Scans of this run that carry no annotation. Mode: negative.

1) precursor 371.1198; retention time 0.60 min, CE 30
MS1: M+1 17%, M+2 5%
# m/z (Th), intensity
191.0558, 999
173.0450, 18
127.0396, 28
111.0450, 12

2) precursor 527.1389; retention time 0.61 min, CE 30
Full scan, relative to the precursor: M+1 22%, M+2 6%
# m/z (Th), intensity
186.0963, 11
185.9007, 14
185.0222, 999
184.8969, 13
152.9947, 49
110.9850, 133
110.9522, 13

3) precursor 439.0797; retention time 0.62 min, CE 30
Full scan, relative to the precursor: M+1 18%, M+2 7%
# m/z (Th), intensity
185.0222, 999

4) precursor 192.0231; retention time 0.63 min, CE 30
# m/z (Th), intensity
112.0122, 999

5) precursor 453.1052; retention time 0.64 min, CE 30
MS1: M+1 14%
# m/z (Th), intensity
317.0563, 999
207.1393, 194
152.9940, 212
110.9849, 868

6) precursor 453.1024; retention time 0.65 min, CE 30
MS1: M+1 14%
# m/z (Th), intensity
317.0545, 999
267.0746, 221
225.0062, 314
110.9856, 762

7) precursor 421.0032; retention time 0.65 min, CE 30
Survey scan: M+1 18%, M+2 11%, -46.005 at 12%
# m/z (Th), intensity
191.0548, 269
191.0192, 400
129.0196, 127
111.0085, 999

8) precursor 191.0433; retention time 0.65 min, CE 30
# m/z (Th), intensity
137.0224, 22
127.0398, 76
111.0448, 26
111.0084, 999
109.0292, 108
108.0212, 96
103.0386, 23

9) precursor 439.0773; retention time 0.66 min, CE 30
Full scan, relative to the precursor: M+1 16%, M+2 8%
# m/z (Th), intensity
191.0534, 926
185.0238, 999
111.0079, 742

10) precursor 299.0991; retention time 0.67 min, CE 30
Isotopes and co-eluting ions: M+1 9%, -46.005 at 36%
# m/z (Th), intensity
126.9056, 999
113.0218, 908
101.0229, 984

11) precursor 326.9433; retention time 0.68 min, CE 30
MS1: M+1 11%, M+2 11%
# m/z (Th), intensity
191.0564, 227
191.0197, 49
154.9971, 42
147.0295, 32
111.0086, 999

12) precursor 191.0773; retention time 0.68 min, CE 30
# m/z (Th), intensity
127.0400, 35
111.0084, 999
109.0292, 87
108.0199, 23
101.0254, 13

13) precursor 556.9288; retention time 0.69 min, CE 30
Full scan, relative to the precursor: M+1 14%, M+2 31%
# m/z (Th), intensity
191.0195, 999
111.0090, 672

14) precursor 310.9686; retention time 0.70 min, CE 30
# m/z (Th), intensity
191.0562, 122
134.9613, 135
111.2226, 126
111.0087, 999

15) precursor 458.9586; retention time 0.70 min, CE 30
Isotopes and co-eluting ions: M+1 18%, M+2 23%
# m/z (Th), intensity
191.0558, 240
191.0184, 999
111.0092, 820

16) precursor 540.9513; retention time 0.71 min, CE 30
# m/z (Th), intensity
348.9155, 161
258.9179, 398
244.9146, 94
244.9011, 354
191.0204, 999
111.0078, 464

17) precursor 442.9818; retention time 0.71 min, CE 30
# m/z (Th), intensity
191.0184, 437
111.0081, 999

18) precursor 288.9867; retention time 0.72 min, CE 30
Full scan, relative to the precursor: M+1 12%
# m/z (Th), intensity
191.0550, 816
111.0087, 999

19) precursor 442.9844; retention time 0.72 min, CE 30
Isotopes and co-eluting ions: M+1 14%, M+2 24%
# m/z (Th), intensity
234.9494, 529
191.0201, 999
111.0082, 771

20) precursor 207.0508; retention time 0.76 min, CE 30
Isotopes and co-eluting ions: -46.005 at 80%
# m/z (Th), intensity
108.0214, 999

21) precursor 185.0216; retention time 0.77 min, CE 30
# m/z (Th), intensity
110.9846, 999

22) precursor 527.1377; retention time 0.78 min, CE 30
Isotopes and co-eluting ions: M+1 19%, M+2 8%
# m/z (Th), intensity
191.0554, 143
185.0220, 999
110.9846, 233

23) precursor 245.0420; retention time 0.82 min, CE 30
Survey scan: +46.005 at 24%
# m/z (Th), intensity
152.9943, 999

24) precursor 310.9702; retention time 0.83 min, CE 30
# m/z (Th), intensity
111.0084, 999

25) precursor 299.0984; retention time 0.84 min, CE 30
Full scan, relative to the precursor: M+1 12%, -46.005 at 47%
# m/z (Th), intensity
126.9039, 999

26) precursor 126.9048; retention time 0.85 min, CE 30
# m/z (Th), intensity
126.9051, 999

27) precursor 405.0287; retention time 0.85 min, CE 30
# m/z (Th), intensity
275.0157, 103
191.0550, 251
191.0176, 168
111.0087, 999

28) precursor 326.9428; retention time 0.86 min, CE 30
# m/z (Th), intensity
191.0546, 527
111.0081, 999

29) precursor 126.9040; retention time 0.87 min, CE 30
# m/z (Th), intensity
126.9053, 999

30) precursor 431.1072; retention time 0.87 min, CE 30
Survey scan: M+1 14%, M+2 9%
# m/z (Th), intensity
127.0392, 999

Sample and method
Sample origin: Ipomoea batatas
Acquired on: Shimadzu LCMS-9030
Preparation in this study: Leaves ground in liquid nitrogen, extracted with 80% ice-cold methanol, sonicated, centrifuged, filtered (0.22 µm). Reversed-phase C18 UHPLC, Shimadzu LCMS-9030 qTOF, negative mode.
Run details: method: reversed-phase C18, negative mode, Shimadzu LCMS-9030 qTOF; strain: Atacama; material: leaves; extract: 80% methanol; number: 3
Dataset: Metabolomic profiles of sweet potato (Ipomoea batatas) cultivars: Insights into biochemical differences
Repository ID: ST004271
